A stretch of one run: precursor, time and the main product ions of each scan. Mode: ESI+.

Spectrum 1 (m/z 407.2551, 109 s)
57.0717 [90]  155.0107 [446]  208.0300 [120]  222.8818 [267]  223.0661 [125]  224.0623 [196]  240.8927 [185]  240.9695 [93]  253.2530 [133]  256.9644 [335]  282.0530 [320]  286.9064 [121]  298.0795 [124]  338.9748 [220]  346.9216 [200]  362.9801 [182]  390.1151 [212]  407.2528 [999]

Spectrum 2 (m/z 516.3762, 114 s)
127.1117 [65]  155.1429 [36]  327.2530 [585]  355.2845 [999]  457.2899 [106]

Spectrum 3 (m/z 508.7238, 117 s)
125.0049 [112]  184.0748 [408]  424.8063 [206]  490.3228 [370]  491.2906 [999]

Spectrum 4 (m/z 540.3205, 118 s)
86.1011 [35]  104.1076 [149]  133.0868 [6]  184.0685 [22]  203.0119 [102]  235.2337 [16]  262.0732 [14]  262.0865 [69]  327.1994 [39]  327.2873 [126]  433.2091 [11]  445.2086 [11]  473.2540 [132]  473.2881 [35]  523.1696 [37]  533.3389 [99]  540.3199 [999]

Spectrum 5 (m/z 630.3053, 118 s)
203.0068 [74]  262.0805 [58]  445.1982 [10]  473.2509 [68]  473.2665 [29]  473.2820 [15]  496.7372 [11]  496.7560 [33]  527.1640 [16]  527.2071 [322]  532.3110 [11]  532.3387 [215]  537.7530 [22]  545.2137 [22]  548.3009 [90]  589.3066 [38]  590.3044 [75]  630.3041 [999]

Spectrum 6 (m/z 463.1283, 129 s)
149.0449 [110]  207.0329 [473]  223.0640 [736]  225.0447 [155]  256.9660 [61]  265.0210 [239]  267.0003 [247]  281.0522 [999]  297.0860 [448]  298.9436 [159]  341.0211 [123]  342.0196 [99]  355.0689 [256]  356.9004 [58]  359.0340 [72]  371.0995 [434]  380.9546 [119]  402.9181 [123]

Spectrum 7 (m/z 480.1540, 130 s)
149.0453 [102]  167.0552 [43]  207.0317 [309]  209.0108 [35]  223.0633 [817]  225.0420 [145]  265.0203 [51]  266.9980 [126]  281.0508 [999]  297.0821 [504]  299.0620 [131]  341.0198 [67]  355.0698 [325]  371.1017 [367]  429.0878 [52]  445.1205 [108]  463.1304 [351]  480.1561 [74]

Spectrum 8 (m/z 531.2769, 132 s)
69.0458 [25]  119.0855 [424]  133.0639 [72]  243.1049 [17]  256.9648 [51]  263.1295 [36]  307.1177 [39]  327.2516 [17]  342.2691 [18]  355.2859 [18]  356.2863 [49]  370.2623 [18]  397.1965 [33]  410.9142 [14]  411.1739 [14]  411.1877 [24]  471.2647 [21]  531.2744 [999]

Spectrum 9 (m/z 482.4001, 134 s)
133.0862 [125]  207.0334 [95]  223.0651 [314]  225.0553 [173]  267.0068 [94]  281.0531 [173]  283.0520 [444]  283.1754 [661]  297.0822 [132]  299.0781 [218]  357.0661 [217]  373.1045 [282]  421.9782 [118]  431.0707 [131]  447.1189 [182]  465.1302 [420]  465.3794 [169]  482.4062 [999]

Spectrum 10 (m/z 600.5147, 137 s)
102.1342 [71]  327.2518 [384]  355.2760 [35]  383.3203 [197]  411.3443 [366]  411.3750 [62]  415.2550 [56]  439.3763 [999]  496.1690 [61]  583.4495 [148]

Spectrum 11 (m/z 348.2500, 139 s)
98.9851 [101]  113.0596 [278]  166.0853 [10]  201.1461 [36]  307.0511 [53]  313.2773 [222]  331.1733 [14]  331.2478 [42]  331.2874 [120]  348.2502 [999]

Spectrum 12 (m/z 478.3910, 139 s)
88.1138 [999]  327.2413 [125]  371.1053 [160]  401.2289 [166]  461.2636 [119]  461.2909 [59]

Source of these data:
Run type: standard
Material: lipid standards
Method: positive mode
Data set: Metabolomics Workbench ST000699 - GNPS - Human vitreous amino acid & lipid analysis
